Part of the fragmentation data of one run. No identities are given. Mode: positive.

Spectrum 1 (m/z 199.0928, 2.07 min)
81.068 <41> 91.052 <37> 98.971 <32> 123.046 <59> 125.091 <41> 128.947 <39> 159.063 <56> 178.073 <47> 181.084 <127> 183.100 <110> 183.141 <34> 185.016 <32> 188.981 <51> 189.043 <34> 194.998 <49> 199.093 <999>

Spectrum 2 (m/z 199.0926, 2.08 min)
109.060 <46> 110.964 <42> 113.088 <46> 124.072 <40> 125.055 <55> 125.094 <57> 139.029 <38> 139.078 <48> 141.045 <59> 141.084 <48> 153.089 <85> 155.108 <113> 174.969 <87> 176.016 <63> 180.025 <57> 181.082 <240> 181.121 <59> 182.085 <95> 183.104 <69> 190.075 <77> 191.005 <48> 199.093 <999>

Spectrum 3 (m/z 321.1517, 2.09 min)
85.055 <19> 88.033 <24> 139.034 <18> 170.029 <20> 190.123 <18> 220.081 <21> 221.089 <21> 223.101 <19> 230.081 <22> 267.125 <21> 271.100 <19> 275.068 <21> 283.088 <24> 298.156 <21> 303.139 <445> 304.141 <113> 311.110 <23> 319.139 <52> 321.152 <999>

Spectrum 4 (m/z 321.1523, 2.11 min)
128.057 <26> 145.043 <30> 156.098 <26> 183.104 <29> 185.090 <33> 199.044 <29> 203.068 <31> 217.075 <41> 219.095 <28> 221.096 <41> 222.035 <30> 233.067 <29> 242.085 <33> 259.084 <27> 259.148 <37> 272.153 <28> 292.025 <28> 303.142 <477> 305.142 <52> 319.132 <89> 319.222 <28> 321.150 <999>

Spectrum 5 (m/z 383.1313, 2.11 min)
137.077 <42> 156.078 <42> 167.073 <59> 183.073 <47> 183.096 <144> 221.073 <81> 223.057 <57> 223.093 <279> 224.097 <289> 241.022 <44> 246.102 <57> 246.980 <51> 252.152 <44> 260.131 <51> 267.136 <47> 267.174 <47> 298.003 <55> 301.105 <44> 314.106 <44> 363.161 <49> 368.191 <49> 383.134 <999>

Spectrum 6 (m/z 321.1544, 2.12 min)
95.044 <36> 145.048 <38> 150.044 <39> 168.070 <68> 172.058 <50> 176.077 <39> 188.075 <101> 211.046 <41> 216.031 <56> 216.075 <54> 222.081 <50> 229.015 <48> 246.991 <44> 267.980 <44> 282.089 <41> 285.227 <39> 302.157 <62> 303.141 <631> 304.141 <83> 311.130 <38> 319.130 <163> 321.150 <999>

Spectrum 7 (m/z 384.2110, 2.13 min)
126.054 <450> 156.068 <320> 167.055 <240> 181.057 <260> 183.097 <569> 184.096 <250> 191.067 <270> 223.071 <550> 223.098 <999> 224.099 <420> 225.108 <380> 243.185 <390> 271.043 <260> 277.070 <340> 282.078 <340> 288.079 <280> 307.076 <260> 322.975 <280> 338.205 <680> 339.196 <340> 340.233 <330> 356.050 <290>

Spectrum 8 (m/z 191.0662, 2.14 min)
101.051 <57> 118.081 <193> 119.087 <46> 124.998 <73> 131.031 <67> 140.020 <69> 144.100 <999> 145.104 <142> 147.042 <87> 155.102 <138> 167.048 <85> 171.038 <60> 171.065 <64> 172.129 <51> 173.100 <152> 180.057 <83> 191.066 <282>

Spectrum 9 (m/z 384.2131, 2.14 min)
133.047 <72> 156.073 <57> 161.092 <62> 179.081 <62> 199.113 <76> 218.089 <76> 223.093 <72> 235.098 <93> 238.114 <72> 257.074 <67> 262.173 <60> 286.172 <62> 293.178 <72> 298.061 <62> 316.676 <110> 338.206 <134> 339.202 <62> 340.218 <81> 364.693 <60> 382.141 <120> 382.211 <62> 384.211 <999>

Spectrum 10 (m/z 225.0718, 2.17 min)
96.076 <31> 99.041 <43> 105.040 <32> 109.056 <33> 110.031 <36> 110.094 <35> 117.052 <42> 123.076 <44> 126.042 <40> 138.080 <32> 139.070 <43> 141.930 <31> 147.105 <33> 149.091 <33> 168.100 <31> 207.098 <69> 207.121 <39> 207.155 <31> 209.127 <36> 221.033 <36> 223.096 <62> 225.073 <999>

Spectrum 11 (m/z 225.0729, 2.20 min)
95.040 <71> 97.024 <81> 99.051 <104> 110.056 <81> 122.089 <94> 125.095 <135> 138.095 <71> 141.946 <101> 143.992 <77> 144.086 <77> 152.002 <91> 165.069 <81> 165.087 <94> 197.089 <104> 201.970 <74> 206.051 <91> 207.083 <121> 209.123 <87> 209.148 <135> 219.049 <108> 223.092 <114> 225.072 <999>

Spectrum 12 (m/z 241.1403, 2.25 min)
124.892 <44> 136.070 <39> 143.109 <42> 144.101 <39> 149.052 <39> 149.084 <46> 160.994 <46> 163.084 <36> 164.077 <107> 172.122 <62> 181.046 <46> 189.127 <38> 198.967 <45> 205.060 <61> 207.132 <68> 207.851 <38> 220.036 <44> 221.059 <41> 223.057 <42> 223.094 <58> 223.134 <71> 241.140 <999>

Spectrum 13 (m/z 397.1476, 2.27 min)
167.067 <96> 168.074 <57> 175.112 <55> 185.082 <59> 197.112 <64> 199.096 <77> 209.075 <142> 219.046 <57> 234.083 <110> 246.153 <81> 264.090 <55> 295.125 <66> 312.212 <59> 334.175 <129> 342.164 <103> 352.191 <368> 352.277 <57> 353.191 <99> 353.664 <59> 376.998 <68> 379.114 <112> 397.147 <999>

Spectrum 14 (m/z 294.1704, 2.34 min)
84.075 <37> 93.065 <38> 135.092 <31> 147.073 <31> 176.983 <36> 190.121 <82> 191.121 <54> 199.061 <34> 200.050 <49> 202.065 <39> 208.132 <107> 217.088 <44> 234.088 <37> 251.184 <73> 252.095 <48> 260.170 <33> 272.073 <73> 273.099 <43> 279.131 <51> 285.081 <156> 292.154 <48> 294.169 <999>

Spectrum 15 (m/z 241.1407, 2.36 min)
107.084 <24> 125.090 <33> 126.053 <218> 127.052 <30> 132.100 <72> 153.051 <26> 153.081 <36> 161.097 <34> 165.091 <32> 177.047 <26> 181.080 <40> 186.141 <28> 193.078 <29> 196.221 <32> 197.126 <38> 204.106 <30> 219.055 <39> 223.064 <42> 223.102 <41> 223.134 <46> 225.129 <32> 241.141 <999>

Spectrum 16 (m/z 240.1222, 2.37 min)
81.064 <30> 93.065 <34> 99.034 <33> 124.034 <35> 126.051 <107> 133.102 <30> 135.033 <34> 159.073 <31> 163.073 <156> 163.110 <35> 175.112 <31> 177.097 <31> 195.098 <34> 196.177 <36> 197.123 <41> 203.106 <55> 205.113 <34> 212.083 <43> 223.108 <63> 223.135 <78> 237.049 <34> 240.122 <999>

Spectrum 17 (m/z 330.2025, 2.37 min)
139.073 <57> 146.042 <139> 149.055 <552> 154.118 <113> 154.180 <51> 159.078 <71> 172.131 <999> 173.058 <69> 179.105 <65> 180.103 <55> 189.127 <57> 210.118 <57> 215.139 <59> 216.058 <57> 220.077 <59> 223.107 <63> 244.097 <63> 245.092 <59> 265.039 <65> 292.024 <53> 306.185 <103> 320.096 <142>

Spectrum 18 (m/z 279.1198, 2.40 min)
83.043 <30> 103.071 <23> 105.033 <26> 125.095 <33> 139.048 <64> 140.036 <25> 147.112 <20> 164.111 <24> 167.125 <22> 183.074 <23> 195.157 <23> 202.037 <20> 205.086 <19> 208.066 <19> 208.140 <23> 220.158 <23> 226.093 <20> 244.170 <21> 252.111 <22> 261.065 <47> 263.088 <21> 279.120 <999>

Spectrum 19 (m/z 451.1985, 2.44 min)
148.054 <222> 158.081 <259> 235.097 <266> 243.187 <259> 253.151 <237> 281.137 <266> 283.100 <266> 285.119 <274> 301.108 <281> 329.132 <326> 339.172 <252> 347.151 <999> 348.156 <400> 355.100 <237> 384.161 <244> 404.235 <311> 416.227 <252> 421.191 <392> 422.175 <296> 427.026 <229> 431.128 <252> 449.194 <474>

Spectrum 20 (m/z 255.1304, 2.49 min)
94.070 <79> 103.052 <76> 111.080 <146> 119.085 <94> 129.063 <88> 139.110 <94> 163.076 <97> 163.109 <94> 180.152 <97> 195.099 <999> 198.147 <76> 202.824 <76> 210.053 <88> 213.098 <79> 217.091 <91> 219.148 <134> 231.074 <79> 236.086 <88> 236.140 <76> 237.115 <122> 237.153 <88> 243.111 <149>

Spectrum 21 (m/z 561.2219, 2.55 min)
213.042 <46> 231.052 <79> 249.064 <117> 277.068 <123> 337.106 <131> 387.133 <999> 388.135 <172> 405.140 <49>

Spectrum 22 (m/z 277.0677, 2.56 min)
111.078 <45> 121.045 <54> 123.076 <44> 129.048 <166> 131.048 <42> 149.052 <47> 149.109 <50> 152.063 <47> 164.060 <47> 168.053 <49> 181.053 <44> 189.091 <44> 201.110 <50> 215.121 <49> 220.101 <80> 229.117 <42> 241.138 <60> 258.155 <45> 259.106 <45> 275.122 <80> 275.228 <45> 277.070 <999>

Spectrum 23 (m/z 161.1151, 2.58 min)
79.047 <101> 82.073 <58> 83.081 <345> 92.938 <50> 95.080 <75> 97.096 <999> 98.099 <50> 100.042 <45> 101.042 <75> 119.074 <75> 125.092 <999> 126.094 <133> 126.963 <53> 129.030 <106> 142.068 <78> 143.105 <388> 145.061 <45> 151.046 <81> 155.006 <48> 159.062 <91>

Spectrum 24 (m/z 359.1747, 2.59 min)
123.113 <63> 136.075 <77> 163.070 <117> 167.068 <74> 175.109 <66> 181.051 <102> 183.096 <302> 185.081 <97> 191.108 <133> 199.065 <478> 199.094 <288> 209.118 <92> 217.074 <390> 219.099 <75> 235.084 <999> 261.108 <90> 270.219 <66> 312.701 <75> 324.198 <99> 341.143 <75> 357.161 <108> 359.175 <859>

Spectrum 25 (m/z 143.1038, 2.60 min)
83.042 <50> 83.079 <132> 97.095 <250> 107.080 <161> 125.092 <999> 126.094 <77> 143.104 <425>

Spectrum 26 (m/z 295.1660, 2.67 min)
93.045 <321> 93.065 <219> 121.032 <219> 139.047 <999> 140.044 <277> 163.070 <612> 168.047 <219> 179.073 <270> 192.113 <270> 193.092 <255> 196.124 <277> 209.122 <328> 210.122 <226> 211.073 <700> 231.063 <292> 261.074 <328> 277.121 <343> 277.178 <328> 279.131 <379> 280.183 <299> 293.107 <248> 293.135 <598>

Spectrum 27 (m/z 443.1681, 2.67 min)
130.098 <106> 140.113 <110> 178.112 <120> 185.117 <113> 188.092 <133> 203.116 <161> 204.965 <113> 207.132 <106> 215.136 <140> 217.091 <110> 234.077 <175> 270.106 <113> 281.122 <106> 283.167 <140> 284.188 <137> 334.716 <106> 423.762 <130> 425.215 <110> 441.154 <147> 441.183 <157> 441.257 <315> 443.167 <999>

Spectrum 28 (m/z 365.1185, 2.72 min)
102.086 <118> 105.044 <136> 121.037 <193> 143.105 <118> 147.122 <128> 155.105 <139> 167.062 <186> 183.104 <114> 195.063 <111> 204.070 <139> 248.038 <114> 249.186 <121> 258.110 <111> 267.056 <125> 270.149 <161> 276.106 <114> 331.173 <111> 335.148 <150> 349.173 <603> 350.192 <111> 362.691 <928> 363.189 <999>

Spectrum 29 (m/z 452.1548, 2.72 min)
125.059 <54> 127.069 <51> 153.050 <193> 154.061 <71> 167.077 <73> 182.053 <53> 185.080 <999> 186.085 <196> 250.078 <61> 255.089 <63> 260.117 <56> 262.129 <63> 265.144 <63> 267.167 <84> 268.080 <379> 337.116 <63> 401.236 <54> 418.156 <63> 435.270 <53> 450.225 <79> 450.251 <94> 452.160 <531>

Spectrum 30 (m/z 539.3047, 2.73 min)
147.045 <19> 261.105 <9> 267.155 <177> 268.161 <53> 275.125 <10> 285.119 <11> 293.134 <57> 293.183 <10> 295.073 <9> 295.154 <41> 297.139 <9> 297.169 <12> 309.176 <10> 323.190 <9> 329.091 <16> 337.111 <14> 367.131 <9> 477.187 <14> 500.286 <11> 508.960 <10> 536.231 <11> 539.304 <999>

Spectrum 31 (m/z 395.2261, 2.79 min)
89.055 <173> 133.081 <194> 144.074 <84> 166.088 <54> 177.108 <111> 188.100 <138> 210.115 <43> 211.093 <999> 221.130 <69> 232.129 <82> 263.085 <48> 375.171 <75> 377.189 <75> 377.240 <50> 393.189 <385> 393.222 <99>

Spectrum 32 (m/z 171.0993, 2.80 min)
81.064 <85> 83.080 <473> 97.096 <922> 101.091 <53> 107.081 <194> 125.093 <999> 135.077 <89> 153.089 <48> 171.100 <96>

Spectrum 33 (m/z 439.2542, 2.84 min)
89.055 <999> 91.069 <58> 122.061 <97> 133.083 <997> 144.073 <603> 155.099 <56> 166.087 <907> 168.105 <66> 177.111 <531> 188.101 <804> 199.122 <90> 210.116 <600> 221.137 <301> 232.128 <137> 243.147 <57> 254.143 <77> 263.128 <80> 267.124 <108> 283.174 <78> 421.245 <57> 428.766 <59> 437.251 <410>

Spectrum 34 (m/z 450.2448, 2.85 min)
80.052 <11> 89.056 <27> 133.082 <31> 149.091 <13> 166.086 <26> 181.050 <19> 189.048 <17> 197.114 <15> 205.079 <13> 210.113 <34> 211.172 <12> 259.084 <13> 265.142 <17> 268.127 <12> 343.177 <15> 404.254 <16> 439.252 <18> 440.258 <15> 447.254 <13> 447.736 <76> 448.238 <43> 450.244 <999>

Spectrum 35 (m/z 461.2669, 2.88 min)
89.055 <999> 90.057 <92> 122.059 <149> 131.066 <88> 133.081 <776> 134.088 <113> 144.073 <225> 146.087 <117> 152.071 <95> 166.086 <792> 175.087 <95> 177.111 <487> 188.104 <331> 210.116 <232> 233.085 <90> 254.140 <131> 275.086 <90> 283.180 <140> 407.253 <92> 445.242 <95> 450.286 <99> 458.732 <99>

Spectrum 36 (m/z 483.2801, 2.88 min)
89.055 <876> 131.068 <107> 133.083 <847> 144.074 <636> 145.083 <101> 156.074 <95> 166.086 <999> 175.099 <145> 177.110 <354> 178.117 <108> 188.101 <649> 199.125 <224> 210.114 <478> 232.128 <272> 254.138 <148> 265.170 <101> 276.162 <113> 283.166 <135> 466.281 <108> 480.265 <142> 481.249 <411> 483.282 <350>

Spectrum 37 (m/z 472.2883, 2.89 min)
80.048 <176> 87.043 <83> 89.054 <957> 102.063 <158> 111.070 <68> 124.079 <203> 133.083 <999> 146.090 <248> 155.097 <311> 175.097 <64> 177.110 <448> 199.125 <214> 221.140 <352> 243.149 <144> 261.109 <87> 265.161 <70> 279.135 <100> 385.199 <70> 469.240 <105> 469.285 <72> 470.232 <66> 470.269 <89>

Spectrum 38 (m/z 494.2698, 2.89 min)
89.053 <28> 133.081 <18> 144.073 <19> 151.036 <148> 166.087 <17> 177.109 <23> 185.078 <67> 188.102 <35> 210.115 <20> 232.127 <13> 276.157 <12> 283.151 <62> 295.075 <30> 298.170 <14> 313.087 <18> 483.287 <17> 483.780 <18> 491.258 <69> 491.772 <50> 492.273 <20> 492.759 <14> 494.270 <999>

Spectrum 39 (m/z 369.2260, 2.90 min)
89.056 <60> 102.061 <23> 103.071 <27> 124.077 <27> 133.083 <59> 155.096 <30> 177.112 <27> 367.143 <22> 367.210 <519> 369.225 <999>

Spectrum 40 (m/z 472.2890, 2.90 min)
80.046 <154> 89.055 <687> 124.080 <156> 125.096 <82> 133.083 <999> 146.089 <185> 155.096 <271> 164.101 <101> 177.109 <522> 199.123 <125> 221.143 <99> 233.077 <94> 243.152 <111> 251.128 <89> 261.107 <135> 263.127 <147> 381.157 <91> 383.180 <87> 439.198 <101> 469.205 <101> 469.271 <183> 470.233 <91>

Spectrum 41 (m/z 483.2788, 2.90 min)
89.055 <423> 133.084 <999> 134.084 <97> 144.072 <312> 155.097 <106> 166.089 <448> 177.111 <464> 188.100 <380> 199.129 <114> 210.118 <266> 232.134 <210> 243.153 <177> 254.143 <94> 283.147 <145> 377.663 <116> 385.193 <138> 431.157 <106> 465.194 <99> 480.279 <121> 481.152 <121> 481.242 <641> 481.275 <307>

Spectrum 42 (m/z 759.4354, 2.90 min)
167.090 <23> 169.084 <19> 177.083 <19> 183.103 <19> 275.173 <19> 283.152 <22> 315.190 <20> 325.182 <21> 337.101 <21> 351.176 <26> 385.188 <26> 411.203 <30> 413.221 <21> 415.137 <19> 417.148 <25> 438.276 <20> 571.925 <23> 585.364 <19> 629.698 <22> 748.708 <21> 757.348 <19> 759.434 <999>

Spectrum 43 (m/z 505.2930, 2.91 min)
87.038 <58> 89.055 <768> 133.083 <999> 134.087 <102> 144.074 <420> 155.094 <70> 166.088 <656> 177.112 <370> 188.101 <624> 199.127 <100> 210.116 <306> 221.139 <159> 232.127 <271> 233.077 <187> 254.141 <221> 265.164 <93> 276.154 <101> 292.150 <122> 293.134 <104> 299.142 <66> 503.287 <60> 505.287 <166>

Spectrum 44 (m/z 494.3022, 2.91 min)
87.039 <110> 89.055 <695> 102.062 <134> 124.077 <143> 133.083 <999> 134.090 <79> 146.088 <133> 151.037 <100> 155.097 <134> 177.111 <553> 199.123 <213> 221.144 <152> 233.083 <159> 243.151 <85> 281.134 <87> 283.150 <206> 284.158 <68> 301.096 <231> 473.296 <72> 483.275 <102> 491.232 <77> 491.264 <73>

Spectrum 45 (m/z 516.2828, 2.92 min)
89.057 <34> 144.073 <40> 166.088 <55> 188.100 <25> 191.140 <21> 192.144 <18> 193.154 <21> 210.113 <21> 210.153 <23> 211.169 <62> 233.078 <43> 254.134 <20> 305.134 <36> 307.108 <20> 307.149 <40> 309.166 <23> 505.282 <38> 505.807 <21> 513.277 <87> 513.777 <73> 514.282 <51> 516.283 <999>

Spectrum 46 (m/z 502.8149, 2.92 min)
89.055 <506> 133.084 <999> 144.076 <403> 166.090 <376> 175.096 <179> 177.111 <295> 188.102 <482> 199.124 <355> 221.135 <173> 233.079 <235> 243.149 <460> 254.137 <219> 267.052 <184> 291.119 <679> 292.125 <165> 292.152 <254> 293.154 <322> 295.052 <409> 313.059 <320> 500.254 <244> 500.287 <184> 501.256 <877>

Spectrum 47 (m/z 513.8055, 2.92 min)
89.055 <387> 133.084 <332> 144.073 <184> 149.058 <117> 177.108 <113> 188.100 <219> 191.145 <175> 193.156 <138> 209.151 <164> 211.169 <384> 233.075 <212> 267.119 <999> 268.125 <159> 300.989 <122> 303.118 <131> 307.156 <115> 483.275 <125> 505.298 <212> 511.283 <138> 511.320 <122> 512.250 <157> 513.813 <120>

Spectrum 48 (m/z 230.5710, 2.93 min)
105.029 <999> 106.032 <83> 145.014 <63> 149.057 <210> 150.059 <142> 160.989 <151> 163.025 <166> 179.000 <288> 181.041 <105> 197.011 <489> 198.016 <67> 207.053 <195> 215.022 <483> 225.064 <203>

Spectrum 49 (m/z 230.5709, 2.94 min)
77.034 <41> 105.029 <999> 106.034 <56> 125.091 <49> 145.015 <70> 149.057 <347> 150.059 <128> 160.987 <138> 163.024 <154> 179.000 <295> 181.035 <77> 197.011 <331> 198.015 <41> 207.053 <230> 208.053 <82> 215.022 <427> 225.062 <119>

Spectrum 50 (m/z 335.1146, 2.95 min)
230.069 <999> 231.070 <92> 267.054 <43> 285.065 <56>

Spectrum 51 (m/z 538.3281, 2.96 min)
87.038 <74> 89.055 <673> 90.057 <72> 102.063 <99> 111.069 <64> 133.083 <999> 134.085 <63> 146.091 <106> 155.098 <183> 168.104 <64> 177.110 <620> 199.124 <179> 221.137 <113> 233.076 <67> 234.084 <77> 243.150 <135> 265.165 <67> 325.137 <77> 327.141 <74> 477.243 <87> 527.803 <65> 536.289 <79>

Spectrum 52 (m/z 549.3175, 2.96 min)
89.054 <100> 133.083 <150> 144.075 <77> 166.089 <92> 177.110 <83> 188.103 <44> 210.114 <93> 221.137 <74> 233.078 <120> 337.104 <999> 337.173 <52> 338.109 <195>

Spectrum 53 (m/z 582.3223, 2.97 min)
89.056 <24> 133.083 <39> 144.074 <31> 166.087 <9> 177.110 <28> 188.101 <36> 210.116 <23> 221.137 <12> 232.127 <10> 254.143 <16> 267.151 <17> 268.080 <19> 276.153 <13> 335.179 <16> 337.107 <14> 571.328 <37> 571.832 <54> 572.341 <11> 579.314 <43> 579.843 <55> 580.338 <43> 582.323 <999>

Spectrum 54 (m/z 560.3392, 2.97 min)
87.039 <139> 89.054 <519> 102.063 <51> 124.077 <92> 133.082 <999> 146.092 <119> 155.098 <215> 168.107 <63> 175.094 <51> 177.111 <787> 199.125 <253> 221.136 <217> 243.149 <155> 287.177 <53> 335.179 <55> 337.105 <111> 351.175 <250> 351.215 <134> 549.313 <121> 557.296 <142> 557.830 <71> 558.279 <66>

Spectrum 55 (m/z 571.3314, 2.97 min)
87.040 <165> 89.056 <701> 133.082 <999> 144.072 <493> 166.088 <485> 175.095 <130> 177.112 <471> 188.101 <557> 199.124 <131> 210.117 <561> 221.136 <191> 232.128 <392> 233.078 <165> 254.147 <170> 283.167 <154> 365.137 <392> 365.194 <233> 567.805 <142> 568.293 <212> 568.796 <130> 569.325 <270> 571.336 <236>

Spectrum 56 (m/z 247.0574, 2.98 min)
105.031 <27> 107.044 <36> 109.097 <54> 127.113 <24> 135.112 <36> 149.053 <64> 155.105 <40> 156.130 <27> 163.084 <43> 175.144 <27> 189.086 <34> 200.114 <43> 201.117 <26> 202.087 <27> 203.070 <24> 205.041 <29> 208.060 <29> 213.082 <42> 228.120 <27> 229.138 <47> 231.148 <38> 247.057 <999>

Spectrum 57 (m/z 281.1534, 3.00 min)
107.044 <999> 108.046 <122> 125.054 <42> 133.061 <389> 134.063 <64> 147.078 <392> 148.080 <43> 149.089 <58> 161.093 <205> 187.108 <586> 188.117 <131> 196.073 <54> 223.136 <42> 262.143 <490> 263.144 <65> 263.171 <45> 279.178 <54>

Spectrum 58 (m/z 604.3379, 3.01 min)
80.050 <42> 87.038 <67> 89.055 <190> 102.063 <54> 124.076 <64> 133.082 <280> 146.092 <49> 155.097 <106> 177.112 <288> 199.122 <106> 221.139 <121> 243.152 <99> 265.165 <111> 277.099 <36> 335.185 <55> 349.166 <40> 349.203 <46> 351.208 <45> 365.139 <35> 601.322 <64> 601.851 <44> 604.335 <999>

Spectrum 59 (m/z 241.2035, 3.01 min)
81.065 <67> 84.074 <16> 95.081 <35> 105.031 <19> 123.113 <223> 124.048 <16> 124.119 <21> 140.142 <38> 142.093 <13> 154.120 <56> 166.089 <23> 179.105 <27> 188.148 <18> 194.156 <44> 198.147 <17> 203.124 <15> 208.133 <13> 218.113 <12> 222.110 <16> 222.148 <196> 225.106 <14> 241.203 <999>

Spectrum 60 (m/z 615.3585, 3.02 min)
87.037 <295> 89.056 <645> 133.082 <936> 144.074 <739> 166.086 <657> 177.110 <999> 181.045 <315> 188.105 <370> 210.118 <358> 254.142 <287> 277.102 <787> 283.167 <452> 305.135 <295> 335.182 <299> 351.211 <256> 417.157 <665> 612.330 <279> 612.827 <263> 613.227 <610> 613.289 <256> 613.346 <763> 615.355 <444>

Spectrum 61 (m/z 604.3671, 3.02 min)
89.054 <539> 117.088 <132> 133.082 <999> 146.089 <162> 177.112 <524> 199.126 <265> 209.081 <135> 221.016 <155> 221.136 <382> 243.149 <215> 277.107 <691> 291.109 <155> 337.106 <187> 349.204 <220> 351.174 <147> 351.212 <367> 365.132 <237> 367.216 <157> 430.233 <152> 601.265 <207> 602.308 <142> 602.857 <150>

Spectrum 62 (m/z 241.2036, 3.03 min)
81.064 <20> 84.076 <13> 95.081 <9> 119.085 <8> 123.113 <149> 124.117 <13> 133.099 <18> 139.108 <6> 140.140 <27> 141.143 <8> 154.121 <10> 161.091 <12> 171.075 <9> 179.112 <11> 189.084 <9> 194.154 <10> 197.113 <11> 207.103 <15> 222.145 <18> 225.111 <49> 225.140 <11> 241.203 <999>

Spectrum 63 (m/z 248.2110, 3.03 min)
81.065 <59> 84.077 <16> 85.022 <16> 123.113 <121> 124.116 <17> 129.044 <25> 130.051 <14> 140.139 <15> 145.069 <18> 163.125 <17> 169.086 <14> 173.134 <13> 175.104 <19> 187.120 <27> 187.141 <19> 207.049 <13> 211.106 <14> 215.023 <20> 218.106 <20> 229.120 <40> 231.150 <16> 248.212 <999>

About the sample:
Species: Homo sapiens
Acquired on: maXis
Clinical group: healthy
Material: skin
Project: DrugMetabolism
